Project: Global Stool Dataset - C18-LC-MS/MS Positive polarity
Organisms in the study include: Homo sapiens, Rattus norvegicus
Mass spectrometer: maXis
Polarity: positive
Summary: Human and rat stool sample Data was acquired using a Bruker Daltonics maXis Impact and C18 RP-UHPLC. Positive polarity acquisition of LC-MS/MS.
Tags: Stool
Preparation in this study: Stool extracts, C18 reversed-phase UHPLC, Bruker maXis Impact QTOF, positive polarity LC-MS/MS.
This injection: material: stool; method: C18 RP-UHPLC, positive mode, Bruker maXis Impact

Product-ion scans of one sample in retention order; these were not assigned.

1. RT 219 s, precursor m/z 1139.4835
major [> 50 %]: 1139.483
moderate [15–50 %]: 1023.417, 1022.403, 910.329, 909.322, 892.307, 890.379, 857.276, 780.276, 669.234, 652.217, 545.177, 530.185, 488.271, 470.262, 430.153, 403.122, 402.127, 258.108, 244.092, 223.107, 155.066

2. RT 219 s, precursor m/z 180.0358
major [> 50 %]: 165.012, 137.017
minor [≤ 15 %]: 180.035, 167.009, 166.014, 139.013, 138.019, 110.007, 93.045

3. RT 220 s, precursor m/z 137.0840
major [> 50 %]: 108.081
moderate [15–50 %]: 137.084, 109.085, 94.065
minor [≤ 15 %]: 122.060, 117.056, 111.063, 109.051, 107.073, 106.065, 98.061, 95.070, 95.049, 93.056, 92.051, 91.991, 91.056, 82.952, 54.985

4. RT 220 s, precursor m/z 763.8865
major [> 50 %]: 388.218, 263.140, 190.085
moderate [15–50 %]: 520.226, 499.253, 401.145, 400.186, 389.221, 372.188, 359.224, 302.112, 301.115, 297.122, 246.146, 242.149, 229.119, 228.133, 199.142, 186.089, 183.113, 171.152, 159.089

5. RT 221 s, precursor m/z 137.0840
major [> 50 %]: 108.081
moderate [15–50 %]: 137.083, 109.084, 94.065
minor [≤ 15 %]: 134.090, 122.063, 120.077, 118.064, 110.152, 109.906, 108.131, 108.040, 107.073, 106.065, 95.068, 93.058, 92.049, 91.055, 62.944, 58.920

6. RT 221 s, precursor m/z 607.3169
major [> 50 %]: 229.118, 228.135
moderate [15–50 %]: 414.207, 372.170, 371.666, 316.149, 246.145, 242.150, 229.145, 183.112
minor [≤ 15 %]: 598.342, 586.269, 501.228, 500.222, 428.209, 363.151, 357.668, 247.145, 230.075, 211.107, 130.050, 129.101

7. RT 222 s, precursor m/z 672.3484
major [> 50 %]: 299.170, 186.124, 185.129, 157.134
moderate [15–50 %]: 574.327, 228.134, 214.118, 182.082, 164.071, 158.137, 141.101
minor [≤ 15 %]: 473.282, 402.243, 398.237, 373.138, 370.242, 328.163, 300.170, 246.142, 244.093, 169.097, 115.086

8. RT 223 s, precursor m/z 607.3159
major [> 50 %]: 229.117, 228.134, 182.080
moderate [15–50 %]: 527.235, 500.216, 414.713, 405.695, 371.667, 363.152, 323.157, 316.148, 246.144, 242.150, 230.077, 215.141, 187.105, 183.111, 164.070, 120.079, 101.071
minor [≤ 15 %]: 200.140, 159.093

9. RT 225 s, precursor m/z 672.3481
major [> 50 %]: 229.155, 182.081, 157.134
moderate [15–50 %]: 443.223, 347.154, 345.142, 343.158, 315.170, 314.169, 299.170, 257.126, 245.113, 244.129, 235.105, 230.155, 214.120, 186.123, 185.127, 164.072, 136.075, 129.101, 120.080

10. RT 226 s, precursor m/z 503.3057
major [> 50 %]: 133.085
moderate [15–50 %]: 272.125, 187.107, 177.112, 129.102
minor [≤ 15 %]: 272.161, 242.149, 229.154, 221.137, 217.119, 215.140, 215.106, 201.123, 197.128, 182.081, 173.127, 164.072, 159.090, 157.097, 136.078, 134.090, 120.079

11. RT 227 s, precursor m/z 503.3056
major [> 50 %]: 133.086
moderate [15–50 %]: 272.123, 242.151, 215.138, 215.104, 187.107, 177.111, 173.127, 157.096, 131.069, 129.102
minor [≤ 15 %]: 243.131, 235.115, 229.155, 226.121, 213.086, 197.128, 188.068, 156.076, 143.118, 134.089, 120.080

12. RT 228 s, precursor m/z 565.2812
major [> 50 %]: 565.281
minor [≤ 15 %]: 414.184, 368.160, 284.087, 283.100, 279.098, 272.136, 251.107, 235.105, 229.156, 221.133, 215.136, 187.107, 187.079, 185.164, 175.117, 164.069, 147.078, 137.136, 136.076, 129.102, 120.080

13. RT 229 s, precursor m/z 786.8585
major [> 50 %]: 275.135, 258.110, 257.124, 147.076
moderate [15–50 %]: 714.305, 530.185, 486.217, 373.134, 357.174, 276.137, 259.113, 244.092, 241.083, 240.099, 228.132, 226.081, 216.097, 185.127, 182.082, 159.089, 130.049
minor [≤ 15 %]: 435.206

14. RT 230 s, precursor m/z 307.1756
major [> 50 %]: 137.060
moderate [15–50 %]: 293.077, 265.084, 261.124, 259.146, 217.051, 209.099, 201.124, 201.053, 191.086, 190.086, 189.051, 176.066, 173.062, 166.120, 166.090, 157.104, 156.100, 145.079, 132.082, 130.086, 120.079

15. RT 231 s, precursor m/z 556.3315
major [> 50 %]: 215.138
minor [≤ 15 %]: 342.201, 325.188, 314.203, 279.133, 243.133, 229.155, 228.130, 216.141, 213.087, 201.122, 197.128, 185.091, 173.129, 171.111, 166.089, 157.095, 156.079, 155.080, 136.076, 129.101, 120.082

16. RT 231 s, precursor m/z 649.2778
major [> 50 %]: 136.075
moderate [15–50 %]: 521.238, 446.224, 340.148, 279.097, 261.124, 251.103, 244.095, 243.118, 233.127, 229.153, 229.119, 229.091, 226.154, 216.099, 215.138, 212.109, 201.125, 166.087, 159.092, 129.101, 120.081

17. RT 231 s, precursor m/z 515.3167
major [> 50 %]: 187.108, 171.112, 157.096, 129.102
moderate [15–50 %]: 370.242, 300.184, 285.154, 270.181, 257.161, 246.144, 242.149, 229.151, 215.141, 197.128, 189.124, 188.142, 188.111, 187.144, 143.119, 136.075, 129.066, 118.086

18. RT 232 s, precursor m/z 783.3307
major [> 50 %]: 359.173, 244.092, 228.133, 200.138
moderate [15–50 %]: 783.332, 504.224, 474.192, 425.162, 408.137, 375.133, 360.178, 342.147, 310.139, 294.122, 293.117, 292.130, 258.107, 235.109, 229.132, 215.136, 185.094, 101.070

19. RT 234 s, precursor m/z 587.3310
major [> 50 %]: 585.290, 133.086, 129.102
moderate [15–50 %]: 265.121, 245.078, 244.093, 243.135, 229.156, 229.118, 228.135, 215.140, 213.122, 201.127, 197.128, 185.167, 183.115, 175.095, 155.073, 147.077, 136.077, 120.081, 99.044

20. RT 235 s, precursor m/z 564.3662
major [> 50 %]: 177.114, 133.088
moderate [15–50 %]: 547.337, 136.077
minor [≤ 15 %]: 548.343, 503.317, 265.169, 221.142, 219.151, 213.160, 207.116, 201.127, 189.127, 185.168, 178.117, 175.098, 143.120, 134.092, 129.103, 120.082, 102.057, 89.062

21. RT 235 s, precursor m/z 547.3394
major [> 50 %]: 136.078, 133.087
moderate [15–50 %]: 279.100, 251.105, 244.168, 177.114
minor [≤ 15 %]: 454.307, 358.180, 261.127, 233.129, 226.158, 221.140, 215.140, 200.143, 181.098, 178.117, 175.098, 159.093, 147.114, 134.091, 131.073, 129.105

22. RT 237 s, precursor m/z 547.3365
major [> 50 %]: 177.112, 136.076, 133.086
moderate [15–50 %]: 301.153, 279.098, 261.124, 251.103, 244.167, 221.139, 215.138, 201.125, 159.091, 147.114, 129.103, 120.081
minor [≤ 15 %]: 247.111, 229.157, 229.117, 181.098, 137.078, 130.109, 125.069

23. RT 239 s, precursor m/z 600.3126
major [> 50 %]: 426.247, 172.072
moderate [15–50 %]: 554.304, 427.248, 409.220, 312.167, 263.103, 240.134, 155.045, 127.050, 120.081
minor [≤ 15 %]: 555.308, 537.279, 383.157, 329.193, 268.129, 257.161, 235.107, 228.135, 183.112, 181.049, 144.077

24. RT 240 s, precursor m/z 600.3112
major [> 50 %]: 426.245, 172.071
moderate [15–50 %]: 554.302, 427.247, 409.218, 312.167, 263.102, 240.133, 235.108, 183.110, 181.049, 155.046, 127.050, 120.081
minor [≤ 15 %]: 555.305, 410.220, 383.155, 329.193, 268.130, 232.139, 228.134, 219.148

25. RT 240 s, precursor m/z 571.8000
major [> 50 %]: 569.312, 369.223, 172.071
moderate [15–50 %]: 497.280, 352.196, 272.172, 263.101, 255.143, 240.133, 235.107, 212.138, 200.138, 175.119, 155.045, 127.050, 120.080
minor [≤ 15 %]: 498.286, 370.227, 285.155, 228.134, 219.148, 209.090

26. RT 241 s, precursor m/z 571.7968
major [> 50 %]: 369.221, 240.132, 172.070
moderate [15–50 %]: 569.307, 497.278, 352.194, 272.170, 263.100, 255.143, 235.106, 228.130, 201.121, 200.137, 183.111, 175.118, 155.043, 127.049, 120.080
minor [≤ 15 %]: 498.280, 426.239, 256.145, 211.105

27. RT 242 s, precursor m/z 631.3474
major [> 50 %]: 287.095, 230.075, 229.153, 133.085
moderate [15–50 %]: 629.308, 400.178, 288.100, 230.157, 177.110, 159.090, 156.075, 155.068, 99.044
minor [≤ 15 %]: 631.339, 373.184, 372.183, 270.070, 235.102, 169.133, 143.116, 120.080, 111.045

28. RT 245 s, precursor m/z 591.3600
major [> 50 %]: 133.087
moderate [15–50 %]: 229.153, 177.112, 136.076, 132.079, 129.103
minor [≤ 15 %]: 311.174, 301.153, 256.094, 247.108, 242.143, 235.109, 221.132, 215.140, 201.120, 180.100, 178.114, 175.097, 159.087, 157.105, 155.081, 134.092

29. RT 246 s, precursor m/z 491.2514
major [> 50 %]: 229.156, 120.082
moderate [15–50 %]: 235.148, 230.158, 136.076
minor [≤ 15 %]: 302.156, 277.188, 263.141, 235.108, 221.126, 217.132, 217.095, 215.140, 201.123, 200.139, 189.056, 185.091, 173.132, 166.089, 137.060, 129.103, 110.072

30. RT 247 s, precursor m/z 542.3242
major [> 50 %]: 229.155
moderate [15–50 %]: 461.302, 230.157, 201.088, 173.093
minor [≤ 15 %]: 462.303, 436.251, 415.298, 228.136, 227.104, 201.123, 200.140, 199.108, 187.109, 185.163, 183.151, 183.077, 173.125, 147.077, 136.078, 129.102, 120.079

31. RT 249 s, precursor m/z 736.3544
major [> 50 %]: 159.092
moderate [15–50 %]: 329.149, 301.157, 229.155, 215.137, 203.101, 187.110, 172.073, 160.093, 147.081, 132.105
minor [≤ 15 %]: 307.167, 300.129, 260.143, 227.174, 201.119, 199.070, 170.080, 166.088, 164.071, 133.088, 120.081

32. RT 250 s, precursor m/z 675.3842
major [> 50 %]: 673.346, 133.087
moderate [15–50 %]: 414.200, 378.172, 362.170, 263.141, 263.103, 229.156, 217.120, 215.139, 199.097, 185.132, 177.112, 173.084, 155.071, 136.075
minor [≤ 15 %]: 307.165, 226.127, 175.098, 159.094, 129.055, 120.081

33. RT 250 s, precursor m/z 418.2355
major [> 50 %]: 294.159
moderate [15–50 %]: 418.236, 295.161, 293.150
minor [≤ 15 %]: 315.090, 296.164, 296.078, 295.074, 277.155, 276.146, 275.139, 251.094, 247.145, 207.114, 193.099, 181.052, 180.103, 167.092, 166.087, 155.119, 147.091, 130.068

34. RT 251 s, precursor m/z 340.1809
major [> 50 %]: 180.106, 165.075, 164.072, 120.083
moderate [15–50 %]: 315.664, 290.104, 278.100, 273.058, 271.085, 250.091, 247.080, 236.070, 207.064, 205.102, 192.101, 191.083, 186.127, 164.107, 148.101, 136.075, 124.078, 122.070

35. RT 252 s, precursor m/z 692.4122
major [> 50 %]: 301.116, 230.078, 133.087, 120.080
moderate [15–50 %]: 692.407, 675.376, 448.190, 357.180, 349.191, 246.150, 235.110, 229.154, 229.119, 202.081, 199.105, 187.109, 186.125, 182.083, 177.112, 136.077, 132.103, 129.103

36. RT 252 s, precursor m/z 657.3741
major [> 50 %]: 657.375
minor [≤ 15 %]: 627.285, 471.729, 387.680, 359.161, 312.153, 297.122, 281.148, 280.139, 279.137, 245.082, 244.093, 229.155, 215.139, 214.122, 213.091, 201.123, 182.084, 164.072, 159.092, 143.120, 136.076

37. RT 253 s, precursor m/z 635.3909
major [> 50 %]: 200.140, 177.115, 133.087, 120.082
moderate [15–50 %]: 489.194, 335.202, 317.105, 279.177, 252.109, 229.121, 227.107, 226.115, 201.122, 195.082, 185.164, 182.083, 181.062, 164.075, 137.080, 134.096, 129.104, 126.057

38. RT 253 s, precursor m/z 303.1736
major [> 50 %]: 180.104
moderate [15–50 %]: 283.127, 242.105, 222.223, 189.056, 182.099, 181.107, 164.073, 138.093, 136.078, 133.070, 124.077, 120.082
minor [≤ 15 %]: 235.118, 208.108, 202.127, 196.076, 186.115, 157.061, 121.090, 110.072, 95.088

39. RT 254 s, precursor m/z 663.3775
major [> 50 %]: 279.138
moderate [15–50 %]: 280.140, 185.131
minor [≤ 15 %]: 663.382, 661.379, 386.249, 385.250, 367.236, 366.169, 359.161, 298.215, 281.144, 201.125, 195.075, 185.094, 182.082, 180.104, 166.090, 158.138, 157.135, 136.078, 120.081

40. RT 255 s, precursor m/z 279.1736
major [> 50 %]: 120.082
moderate [15–50 %]: 259.144, 235.092, 213.103, 210.097, 207.082, 206.087, 205.077, 201.102, 192.071, 180.105, 175.079, 162.091, 149.024, 148.111, 147.082, 134.055, 133.106, 128.113, 124.081, 123.046, 93.077

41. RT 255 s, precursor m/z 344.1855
major [> 50 %]: 328.115, 180.050, 149.073
moderate [15–50 %]: 312.194, 299.164, 295.132, 294.126, 280.109, 215.141, 199.109, 198.061, 181.098, 181.047, 180.104, 169.136, 164.074, 159.095, 154.088, 152.072, 138.092, 136.077, 122.062

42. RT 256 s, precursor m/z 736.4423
major [> 50 %]: 177.114, 155.072, 133.088
moderate [15–50 %]: 736.436, 720.417, 719.414, 305.162, 263.142, 243.127, 239.151, 221.140, 199.099, 175.097, 173.084, 136.076, 111.045, 99.045
minor [≤ 15 %]: 349.195, 287.152, 261.140, 230.078, 182.085

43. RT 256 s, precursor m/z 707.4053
major [> 50 %]: 229.158, 187.147
moderate [15–50 %]: 215.142
minor [≤ 15 %]: 704.414, 643.352, 543.282, 429.238, 415.186, 411.232, 330.205, 316.154, 298.144, 276.137, 230.160, 217.087, 216.146, 215.107, 188.151, 183.150, 142.125, 129.104, 120.083

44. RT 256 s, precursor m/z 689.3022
major [> 50 %]: 159.094
moderate [15–50 %]: 207.115, 136.078
minor [≤ 15 %]: 456.198, 455.198, 438.170, 421.194, 358.199, 322.153, 274.118, 272.124, 269.116, 257.096, 235.111, 228.114, 201.125, 187.087, 170.063, 160.098, 133.086, 132.083, 130.068

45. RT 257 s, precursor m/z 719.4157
major [> 50 %]: 717.381, 133.087
moderate [15–50 %]: 543.291, 349.206, 279.137, 261.130, 249.162, 234.132, 229.159, 227.107, 215.142, 203.137, 201.124, 187.110, 182.083, 177.115, 173.084, 155.073, 136.077, 133.061, 124.077, 111.048

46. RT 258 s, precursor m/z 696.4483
major [> 50 %]: 133.088
moderate [15–50 %]: 696.445, 679.421, 177.115, 134.090
minor [≤ 15 %]: 310.199, 309.194, 268.171, 265.169, 229.162, 221.141, 219.147, 219.128, 217.123, 203.104, 201.126, 178.118, 175.098, 159.094, 136.077, 131.074, 129.103

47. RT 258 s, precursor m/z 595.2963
major [> 50 %]: 228.137, 205.101, 157.100, 136.078
moderate [15–50 %]: 368.167, 235.111, 229.143, 207.116, 188.074, 159.094, 129.105
minor [≤ 15 %]: 369.170, 363.208, 346.183, 215.143, 206.103, 201.129, 183.115, 158.104, 155.122, 146.061, 137.082

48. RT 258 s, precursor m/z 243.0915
major [> 50 %]: 243.091, 198.069, 172.090
moderate [15–50 %]: 216.079, 170.073, 145.078
minor [≤ 15 %]: 217.085, 202.100, 200.087, 199.073, 197.088, 182.074, 174.105, 173.091, 171.074, 158.069, 157.068, 130.068, 128.053, 118.067, 116.051, 103.055

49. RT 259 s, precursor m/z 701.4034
major [> 50 %]: 701.404
minor [≤ 15 %]: 699.380, 698.374, 373.206, 342.207, 339.174, 250.159, 245.078, 231.101, 229.160, 228.138, 215.141, 212.102, 210.160, 201.120, 180.105, 135.089, 133.089, 130.068, 129.103, 120.084, 110.074

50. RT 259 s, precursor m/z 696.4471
major [> 50 %]: 177.115, 133.089
moderate [15–50 %]: 679.415, 229.157, 221.140, 217.122, 215.140, 203.105, 180.103, 136.076
minor [≤ 15 %]: 696.449, 680.428, 427.262, 309.198, 259.110, 250.158, 229.118, 228.134, 211.144, 183.114, 159.094, 134.092

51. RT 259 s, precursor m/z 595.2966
major [> 50 %]: 228.137, 207.116, 157.100, 136.078
moderate [15–50 %]: 368.165, 235.111, 215.142, 205.099, 188.073, 129.104
minor [≤ 15 %]: 363.207, 346.181, 322.156, 262.133, 227.100, 206.105, 187.110, 183.116, 181.053, 173.096, 159.092, 137.081

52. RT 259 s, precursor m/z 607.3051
major [> 50 %]: 156.078
moderate [15–50 %]: 527.292, 429.253, 358.215, 340.202, 273.124, 269.167, 263.140, 256.095, 245.131, 245.079, 229.157, 217.136, 202.087, 184.075, 180.107, 174.091, 157.064, 131.082, 130.088, 129.104, 120.082

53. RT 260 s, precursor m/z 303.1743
major [> 50 %]: 180.105
moderate [15–50 %]: 257.132, 229.137, 181.105, 145.103, 138.094, 124.077, 121.090, 120.082
minor [≤ 15 %]: 258.121, 230.140, 197.101, 192.107, 191.110, 179.096, 173.101, 163.115, 155.084, 152.071, 146.102, 135.117, 131.088

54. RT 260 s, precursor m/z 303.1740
major [> 50 %]: 180.105
moderate [15–50 %]: 285.125, 258.116, 257.131, 124.077, 120.083
minor [≤ 15 %]: 243.116, 229.134, 228.094, 215.083, 214.126, 191.109, 181.107, 173.097, 173.085, 163.113, 162.059, 145.103, 138.094, 135.117, 121.093, 96.084

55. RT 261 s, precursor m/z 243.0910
major [> 50 %]: 198.069, 172.089
moderate [15–50 %]: 243.091, 216.081, 170.073, 145.079
minor [≤ 15 %]: 227.087, 227.059, 215.095, 200.082, 197.081, 180.102, 168.082, 168.060, 157.104, 157.070, 143.063, 130.064, 119.089, 118.066, 116.055, 103.058

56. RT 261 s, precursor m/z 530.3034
major [> 50 %]: 136.078
moderate [15–50 %]: 329.154, 201.125, 187.111, 173.131
minor [≤ 15 %]: 441.173, 404.181, 330.159, 283.148, 247.115, 215.141, 180.104, 174.136, 171.115, 166.088, 143.118, 137.081, 129.104, 127.087, 124.079, 120.083, 119.050

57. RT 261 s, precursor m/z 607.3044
major [> 50 %]: 403.217, 201.125, 180.105, 174.089, 159.095, 156.080, 136.077, 120.083
moderate [15–50 %]: 607.309, 554.307, 527.295, 436.140, 429.255, 403.157, 360.156, 245.133, 229.154, 219.116, 213.088, 210.113, 187.145, 183.148

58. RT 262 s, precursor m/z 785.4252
major [> 50 %]: 785.425
minor [≤ 15 %]: 765.442, 360.158, 332.105, 235.111, 229.158, 203.110, 177.118, 136.078, 133.088, 129.102

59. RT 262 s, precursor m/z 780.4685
major [> 50 %]: 763.438, 177.114, 155.072, 133.088
moderate [15–50 %]: 780.469, 764.440, 376.221, 349.192, 305.164, 303.141, 287.154, 283.178, 221.141, 217.109, 199.099, 178.119, 175.098, 173.082, 131.075, 120.080, 111.047, 99.046

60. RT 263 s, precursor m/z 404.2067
major [> 50 %]: 404.207
minor [≤ 15 %]: 402.268, 401.197, 391.195, 387.223, 380.186, 347.191, 331.178, 272.136, 244.097, 241.100, 207.055, 205.094, 197.137, 183.090, 180.107, 166.088, 159.092, 147.079, 129.104, 124.078, 120.083

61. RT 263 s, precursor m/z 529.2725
major [> 50 %]: 173.130, 136.077
moderate [15–50 %]: 329.154, 201.125, 166.086
minor [≤ 15 %]: 527.345, 510.290, 298.122, 279.157, 199.182, 187.143, 187.108, 180.105, 174.133, 159.093, 143.117, 141.068, 137.079, 130.089, 129.104, 120.081, 110.073

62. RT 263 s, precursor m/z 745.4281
major [> 50 %]: 745.428
minor [≤ 15 %]: 743.397, 742.395, 589.253, 402.270, 263.142, 229.155, 216.097, 201.127, 180.103, 177.115, 136.078, 133.088, 130.089

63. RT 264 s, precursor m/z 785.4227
major [> 50 %]: 785.423
minor [≤ 15 %]: 783.338, 667.156, 470.263, 450.202, 408.224, 370.239, 332.102, 303.175, 289.067, 279.144, 277.122, 270.079, 229.153, 215.139, 211.114, 210.115, 201.127, 187.109, 183.112, 181.053, 169.100
